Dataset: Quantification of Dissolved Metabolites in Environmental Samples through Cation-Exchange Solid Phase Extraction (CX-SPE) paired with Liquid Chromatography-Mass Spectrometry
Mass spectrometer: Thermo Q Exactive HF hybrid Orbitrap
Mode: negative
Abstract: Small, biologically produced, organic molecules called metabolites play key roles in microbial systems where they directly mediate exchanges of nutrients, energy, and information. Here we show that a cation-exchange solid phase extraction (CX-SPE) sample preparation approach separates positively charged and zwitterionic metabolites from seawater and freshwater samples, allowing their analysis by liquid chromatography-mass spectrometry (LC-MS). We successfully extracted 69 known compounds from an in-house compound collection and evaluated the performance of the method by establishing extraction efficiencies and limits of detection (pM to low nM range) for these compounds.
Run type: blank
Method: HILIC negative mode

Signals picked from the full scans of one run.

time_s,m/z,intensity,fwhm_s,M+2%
41,158.072,1.1e5,7,-
41,135.030,9.1e4,8,-
41,115.029,8.9e4,8,-
41,230.105,8.3e4,29,-
41,227.105,7.6e4,8,-
41,119.035,7.4e4,4,-
41,164.057,7.2e4,6,-
41,179.057,6.8e4,32,-
41,170.046,5.5e4,10,-
41,134.055,5.5e4,14,-
41,241.085,5.4e4,17,-
41,132.020,5.2e4,17,-
41,148.070,5.2e4,9,-
41,182.047,4.8e4,34,-
41,215.094,4.6e4,24,-
41,226.074,4.6e4,24,-
41,160.070,4.2e4,18,-
43,216.089,1.4e5,20,-
43,183.067,1.3e5,7,-
43,188.057,9.3e4,8,-
43,155.036,7.8e4,13,-
43,121.059,5.8e4,9,-
43,199.062,5.3e4,16,-
43,172.070,4.7e4,28,-
44,113.060,6.2e4,31,-
44,255.101,5.9e4,18,-
45,136.991,6.0e4,82,-
45,251.106,4.9e4,52,-
45,157.086,4.9e4,74,-
45,112.014,4.2e4,33,-
47,197.083,6.8e4,29,-
47,176.094,5.5e4,14,-
48,108.045,4.3e4,47,-
49,162.960,6.0e4,61,-
50,66.009,3.1e5,6,-
50,144.056,3.0e5,30,-
50,172.062,2.9e5,16,-
50,89.014,1.9e5,13,-
50,184.063,1.8e5,25,-
50,119.061,1.6e5,18,-
50,185.083,1.6e5,19,-
50,160.051,1.6e5,8,-
50,135.056,1.5e5,15,-
50,104.024,1.5e5,5,-
50,191.094,1.2e5,15,-
50,203.094,1.1e5,18,-
50,142.040,1.1e5,8,-
50,134.059,1.0e5,14,-
50,92.032,9.5e4,19,-
50,164.046,9.3e4,15,-
50,193.073,7.7e4,22,-
50,200.058,6.0e4,29,-
50,170.046,5.3e4,22,-
50,93.028,5.0e4,15,-
50,215.105,4.9e4,21,-
50,175.098,4.6e4,19,-
50,103.029,4.2e4,6,-
51,96.976,3.3e5,5,-
51,196.065,9.5e4,14,-
51,196.025,5.6e4,64,-
51,240.089,4.4e4,17,-
51,82.960,4.2e4,27,-
52,149.054,4.6e4,14,-
52,227.269,4.1e4,6,-
53,257.240,4.5e4,39,-
55,189.089,5.5e4,35,-
56,167.053,1.4e5,32,-
56,131.044,5.1e4,23,-
56,227.265,4.5e4,5,-
59,115.050,4.8e4,12,-
60,111.055,3.4e5,10,-
60,123.067,3.4e5,9,-
60,175.062,3.4e5,33,-
60,96.056,3.1e5,24,-
60,138.067,3.0e5,9,-
60,107.024,3.0e5,17,-
60,173.083,2.5e5,12,-
60,161.083,2.4e5,11,-
60,149.046,2.3e5,9,-
60,189.078,2.2e5,14,-
60,134.072,2.1e5,10,-
60,97.040,2.1e5,24,-
60,108.019,2.0e5,10,-
60,94.040,1.4e5,8,-
60,188.094,1.2e5,10,-
60,204.089,1.2e5,9,-
60,165.078,1.2e5,15,-
60,117.045,8.8e4,15,-
60,178.073,6.8e4,7,-
60,180.078,6.7e4,17,-
60,96.044,6.3e4,11,-
60,119.035,5.9e4,4,-
60,178.062,5.8e4,13,-
60,149.054,5.1e4,8,-
60,231.100,4.8e4,26,-
60,159.030,4.8e4,30,-
60,179.093,4.8e4,23,-
60,151.070,4.3e4,5,-
60,220.084,4.2e4,22,-
61,162.067,2.4e5,10,-
61,61.116,1.7e5,20,-
61,154.947,1.1e5,80,-
61,84.044,8.1e4,9,-
61,140.046,6.8e4,10,-
61,93.019,6.4e4,11,-
61,122.024,6.0e4,11,-
61,66.017,5.8e4,10,-
61,151.051,5.1e4,54,-
61,158.055,5.0e4,24,-
61,379.138,4.4e4,36,-
62,122.967,1.7e5,79,-
62,104.024,1.6e5,9,-
62,161.046,1.5e5,7,-
62,69.008,1.4e5,17,-
62,102.055,1.1e5,99,-
62,125.035,1.1e5,12,-
62,146.035,1.1e5,11,-
62,61.036,6.7e4,49,-
62,138.030,5.4e4,11,-
62,218.105,5.3e4,39,-
62,68.024,5.2e4,12,-
62,129.030,4.6e4,77,-
62,265.158,4.2e4,30,-
63,61.017,1.2e5,6,-
63,337.907,1.2e5,91,-
63,378.146,7.0e4,34,-
63,226.010,6.5e4,20,-
63,227.256,6.0e4,13,-
63,205.073,4.9e4,21,-
63,170.101,4.7e4,22,-
63,269.104,4.6e4,34,-
63,312.173,4.5e4,29,-
63,151.039,4.4e4,58,-
64,421.170,7.2e4,13,-
66,339.905,5.3e4,78,-
67,98.035,8.9e4,6,-
67,152.046,8.8e4,16,-
67,211.277,8.2e4,19,-
67,61.027,6.9e4,41,-
67,187.098,6.2e4,79,-
67,239.113,5.6e4,71,-
67,272.019,1.7e5,78,-
67,99.044,5.4e4,38,-
67,147.019,4.5e4,76,-
67,205.050,4.4e4,24,-
67,154.061,4.3e4,28,-
68,76.003,5.4e4,16,-
69,61.116,1.4e5,18,-
70,61.001,3.0e5,8,-
70,134.864,6.7e4,27,-
70,82.960,5.0e4,21,-
71,212.134,7.6e4,13,-
71,152.071,5.2e4,61,-
71,257.240,5.1e4,10,-
72,208.934,8.1e4,32,-
72,61.004,5.8e4,18,-
73,197.083,7.2e4,10,-
73,191.057,6.8e4,8,-
73,199.062,5.0e4,17,-
73,149.071,4.3e4,9,-
73,243.088,4.1e4,9,-
74,90.009,3.1e5,6,-
74,146.072,2.3e5,39,-
74,89.013,1.9e5,7,-
74,167.053,1.4e5,17,-
74,156.056,1.2e5,6,-
74,115.029,8.7e4,6,-
74,185.046,8.0e4,35,-
74,632.257,5.8e4,13,-
74,172.070,4.1e4,6,-
75,164.082,1.1e5,41,-
75,196.065,9.4e4,43,-
75,169.052,7.4e4,26,-
75,229.084,5.4e4,7,-
75,251.106,4.5e4,5,-
76,248.055,1.0e5,89,-
76,227.247,5.5e4,6,-
76,111.044,4.3e4,8,-
78,184.109,8.6e4,83,-
80,311.170,3.5e5,12,-
80,325.185,2.5e5,29,-
81,312.012,7.3e4,77,-
81,285.208,7.2e4,7,-
81,227.243,6.1e4,8,-
82,297.154,1.7e5,12,-
82,230.105,7.8e4,6,-
82,449.144,6.8e4,10,-
82,137.046,6.5e4,9,-
82,143.071,5.9e4,81,-
82,253.084,1.3e5,6,-
82,293.079,1.1e5,5,-
82,301.130,8.2e4,5,-
82,250.145,7.2e4,15,-
82,281.249,5.8e4,23,-
82,267.063,5.7e4,5,-
82,281.079,5.6e4,4,-
83,236.031,2.0e5,7,-
83,379.069,1.9e5,8,-
83,334.182,1.5e5,6,-
83,104.024,1.4e5,6,-
83,137.035,1.3e5,12,-
83,240.065,1.2e5,7,-
83,158.047,1.2e5,15,-
83,279.161,1.1e5,13,-
83,393.082,9.6e4,8,-
83,94.040,8.4e4,10,-
83,297.074,8.2e4,4,-
83,292.084,6.9e4,8,-
83,279.063,6.2e4,4,-
83,147.031,6.0e4,14,-
83,283.058,6.0e4,7,-
83,218.105,6.0e4,5,-
83,223.074,5.6e4,8,-
83,215.069,4.1e4,5,-
84,298.130,1.3e5,7,-
84,305.086,9.2e4,8,-
84,219.078,8.6e4,7,-
84,236.093,7.2e4,9,-
84,84.027,6.8e4,12,-
84,270.135,6.7e4,8,-
84,264.089,5.8e4,9,-
84,276.088,5.1e4,8,-
84,242.006,4.3e4,4,-
84,205.051,4.2e4,11,-
85,227.202,2.7e5,91,-
85,298.073,2.6e5,7,-
85,225.052,2.3e5,8,-
85,351.038,2.2e5,7,-
85,239.129,1.6e5,11,-
85,302.043,1.6e5,6,-
85,291.161,1.3e5,12,-
85,261.052,1.2e5,7,-
85,251.097,1.1e5,5,-
85,253.047,1.1e5,7,-
85,241.011,1.0e5,7,-
85,279.128,1.0e5,9,-
85,212.016,7.8e4,12,-
85,212.979,7.4e4,4,-
85,275.032,6.7e4,7,-
85,176.057,6.4e4,13,-
85,266.141,6.3e4,4,-
85,306.114,6.2e4,7,-
85,226.073,6.0e4,6,-
85,96.044,4.1e4,13,-
86,209.155,3.5e5,7,-
86,247.138,2.1e5,6,-
86,210.078,1.7e5,12,-
86,241.145,1.6e5,8,-
86,168.989,1.2e5,6,-
86,233.123,1.1e5,5,-
86,247.037,1.1e5,14,-
86,195.066,9.8e4,24,-
86,254.140,9.0e4,5,-
86,206.021,8.4e4,6,-
86,236.106,8.0e4,10,-
86,169.062,7.6e4,6,-
86,252.052,6.0e4,6,-
86,182.047,5.3e4,21,-
86,204.066,5.1e4,7,-
87,200.057,5.4e4,8,-
88,281.119,3.4e5,10,-
88,219.139,2.7e5,7,-
88,208.000,2.0e5,7,-
88,197.155,1.9e5,8,-
88,213.186,1.8e5,9,-
88,283.135,1.6e5,13,-
88,301.109,1.6e5,16,-
88,277.145,1.5e5,22,-
88,235.061,1.1e5,5,-
88,269.140,9.6e4,8,-
88,309.172,8.4e4,9,-
88,327.161,8.3e4,10,-
88,223.134,8.1e4,7,-
88,300.088,7.8e4,7,-
88,299.076,7.8e4,4,-
88,257.155,7.0e4,7,-
88,270.078,6.6e4,5,-
88,329.177,5.8e4,12,-
88,166.014,4.7e4,10,-
89,315.071,2.1e5,13,-
89,287.130,2.1e5,14,-
89,249.150,2.0e5,8,-
89,221.155,1.2e5,16,-
89,325.145,9.0e4,8,-
89,195.139,8.7e4,14,-
89,325.110,8.6e4,7,-
89,251.145,6.8e4,5,-
89,251.129,4.7e4,7,-
89,345.135,4.6e4,4,-
89,319.120,4.2e4,5,-
90,278.119,3.5e5,7,-
90,237.093,2.4e5,7,-
90,265.083,2.1e5,9,-
90,299.129,1.9e5,14,-
90,289.055,1.8e5,10,-
90,315.034,1.5e5,11,-
90,281.083,1.4e5,8,-
90,227.166,1.2e5,7,-
90,313.109,1.1e5,10,-
90,231.139,1.0e5,7,-
90,233.155,9.8e4,8,-
90,311.094,9.2e4,5,-
90,311.130,9.0e4,15,-
90,61.027,8.8e4,11,-
90,317.050,8.7e4,6,-
90,245.155,8.1e4,5,-
90,196.064,7.0e4,7,-
90,230.140,6.7e4,4,-
90,236.057,6.2e4,7,-
90,267.161,6.0e4,8,-
91,271.135,2.1e5,11,-
91,229.124,2.0e5,12,-
91,285.114,1.8e5,11,-
91,267.103,1.7e5,9,-
91,224.020,1.5e5,7,-
91,261.150,1.4e5,6,-
91,225.016,1.3e5,8,-
91,313.145,1.3e5,16,-
91,303.071,1.2e5,9,-
91,257.083,1.2e5,9,-
91,303.161,1.1e5,21,-
91,328.029,1.1e5,7,-
91,225.150,9.9e4,13,-
91,289.182,8.3e4,12,-
91,327.125,6.7e4,12,-
91,205.062,6.4e4,6,-
91,323.130,5.6e4,6,-
92,65.997,3.5e5,5,-
92,138.067,3.1e5,7,-
92,93.008,3.0e5,6,-
92,69.008,2.7e5,6,-
92,172.062,2.6e5,7,-
92,99.019,2.6e5,5,-
92,111.019,1.7e5,4,-
92,79.029,1.7e5,8,-
92,207.066,1.7e5,9,-
92,235.113,1.6e5,8,-
92,279.104,1.6e5,10,-
92,160.062,1.5e5,13,-
92,303.124,1.5e5,16,-
92,315.125,1.3e5,20,-
92,110.043,1.3e5,21,-
92,285.150,1.1e5,7,-
92,221.046,1.1e5,6,-
92,178.087,8.4e4,6,-
93,149.979,2.9e5,8,-
93,190.025,2.4e5,6,-
93,273.114,2.3e5,17,-
93,301.145,1.7e5,19,-
93,273.150,1.7e5,9,-
93,251.108,1.7e5,8,-
93,255.140,1.4e5,8,-
93,297.114,1.3e5,21,-
93,295.099,1.2e5,9,-
93,309.116,1.1e5,11,-
93,279.123,1.0e5,7,-
93,162.982,9.4e4,5,-
93,222.041,9.3e4,5,-
93,243.067,9.1e4,7,-
93,262.073,9.1e4,13,-
93,170.028,7.5e4,6,-
93,315.161,7.4e4,13,-
93,301.182,6.8e4,10,-
93,164.035,6.3e4,6,-
94,208.061,3.5e5,7,-
94,173.118,3.3e5,9,-
94,259.098,3.1e5,11,-
94,257.119,3.1e5,10,-
94,215.108,2.8e5,7,-
94,301.055,2.7e5,8,-
94,217.124,2.6e5,7,-
94,259.134,2.2e5,10,-
94,303.034,1.9e5,8,-
94,275.130,1.8e5,10,-
94,205.124,1.6e5,12,-
94,329.050,1.5e5,10,-
94,277.109,1.4e5,11,-
94,221.118,1.3e5,13,-
94,196.134,1.3e5,4,-
94,291.124,1.2e5,18,-
94,283.098,1.2e5,11,-
94,329.086,1.2e5,7,-
94,233.046,1.2e5,8,-
94,206.163,1.1e5,27,-
94,297.078,1.0e5,6,-
94,215.054,1.0e5,5,-
94,243.140,9.4e4,11,-
94,319.156,8.7e4,17,-
95,217.087,3.1e5,8,-
95,245.119,2.6e5,18,-
95,247.098,2.1e5,20,-
95,219.067,1.9e5,10,-
95,201.149,1.9e5,13,-
95,275.093,1.9e5,19,-
95,329.014,1.7e5,6,-
95,339.201,1.7e5,8,-
95,329.234,1.6e5,8,-
95,247.134,1.5e5,8,-
95,289.109,1.4e5,16,-
95,308.028,1.4e5,5,-
